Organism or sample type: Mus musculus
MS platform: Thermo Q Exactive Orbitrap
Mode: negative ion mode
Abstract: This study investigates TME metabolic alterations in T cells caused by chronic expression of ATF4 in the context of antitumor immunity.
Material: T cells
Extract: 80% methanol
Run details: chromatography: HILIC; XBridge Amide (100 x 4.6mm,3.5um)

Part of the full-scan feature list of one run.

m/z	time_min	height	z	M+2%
462.0678	2.79	2.6e5	-	-
301.1293	2.79	2.4e5	-	-
423.1620	2.79	8.3e4	-	-
409.1461	2.79	8.0e4	-	-
129.0514	2.79	5.8e4	-	-
88.0421	2.79	3.5e4	-	-
228.2049	2.79	3.4e4	-	-
214.1450	2.79	2.9e4	-	-
168.9894	2.82	2.6e5	-	-
277.1445	2.82	1.9e5	-	-
89.0478	2.82	1.4e5	-	-
653.3037	2.82	1.1e5	-	-
129.9332	2.82	9.8e4	-	-
197.0204	2.82	8.1e4	-	-
88.9373	2.82	7.0e4	-	-
212.9792	2.85	3.5e5	-	-
323.1692	2.85	1.3e5	-	-
130.0702	2.85	1.1e5	-	-
351.1272	2.85	8.8e4	-	-
321.1742	2.88	4.0e5	-	-
214.0721	2.88	2.3e5	-	-
773.5387	2.88	9.9e4	1	-
92.0116	2.88	7.3e4	-	-
209.0855	2.88	5.8e4	-	-
317.1831	2.88	4.0e4	-	-
267.0904	2.88	3.3e4	-	-
73.0296	2.90	2.4e5	-	-
671.2691	2.90	2.4e5	1	40
678.3011	2.90	1.9e5	1	-
297.2435	2.90	1.6e5	-	-
758.4443	2.90	1.2e5	-	-
540.2710	2.90	9.6e4	-	-
283.2278	2.90	5.9e4	-	-
130.1091	2.90	3.8e4	-	-
90.0305	2.90	3.2e4	-	-
285.1345	2.93	8.9e4	-	-
625.5068	2.93	4.8e4	-	-
182.0095	2.96	3.3e5	-	-
273.1342	2.96	2.9e5	-	-
89.0220	2.96	2.9e5	-	-
596.3350	2.96	1.9e5	-	-
711.3107	2.96	1.9e5	-	-
156.9977	2.96	6.3e4	-	-
223.0282	2.96	5.8e4	-	-
556.2679	2.96	5.5e4	-	-
628.3262	2.96	4.1e4	-	-
572.2625	2.96	4.1e4	-	-
103.0230	2.96	3.2e4	-	-
524.2759	2.99	3.2e5	-	-
140.0355	2.99	1.8e5	-	-
270.0253	2.99	1.3e5	-	-
116.0683	2.99	1.2e5	-	-
637.3087	2.99	6.6e4	-	-
89.0308	2.99	5.0e4	-	-
313.0787	3.01	3.4e5	-	-
205.1598	3.01	3.0e5	-	-
343.1706	3.01	2.8e5	-	-
447.1378	3.01	2.7e5	-	-
380.1829	3.01	2.3e5	-	-
404.1504	3.01	1.5e5	-	-
367.3584	3.01	1.2e5	-	-
544.2579	3.01	8.6e4	-	-
119.0306	3.01	7.5e4	-	-
233.1546	3.04	4.3e5	-	-
339.3272	3.04	4.3e5	1	-
311.2957	3.04	3.9e5	-	-
325.3115	3.04	3.6e5	-	-
379.1449	3.04	3.3e5	-	-
130.0512	3.04	3.2e5	-	-
320.1618	3.04	2.8e5	-	-
596.5266	3.04	2.2e5	1	-
416.0224	3.04	1.7e5	-	-
221.1549	3.04	1.3e5	-	-
193.0870	3.04	9.3e4	-	-
257.1618	3.04	5.2e4	-	-
149.0244	3.04	4.9e4	-	-
297.2801	3.07	4.7e5	1	-
344.2446	3.07	4.6e5	-	-
505.3392	3.07	3.2e5	-	-
785.4792	3.07	3.2e5	1	39
194.0825	3.07	3.0e5	-	-
749.5019	3.07	2.7e5	-	-
572.4826	3.07	2.5e5	1	-
421.2457	3.07	2.5e5	-	-
205.1235	3.07	1.9e5	-	-
225.1497	3.07	1.8e5	-	-
491.3241	3.07	1.6e5	-	-
309.2799	3.07	1.3e5	-	-
169.0983	3.07	1.3e5	-	-
379.2514	3.07	1.0e5	-	-
108.5686	3.07	1.0e5	-	-
198.0884	3.07	9.8e4	-	-
129.9334	3.07	7.5e4	-	-
149.0650	3.07	7.2e4	-	-
61.9883	3.10	4.2e5	-	-
210.0884	3.10	3.6e5	-	-
326.2703	3.10	2.9e5	-	-
381.2413	3.10	2.8e5	-	-
303.2331	3.10	2.6e5	-	-
195.1391	3.10	1.7e5	-	-
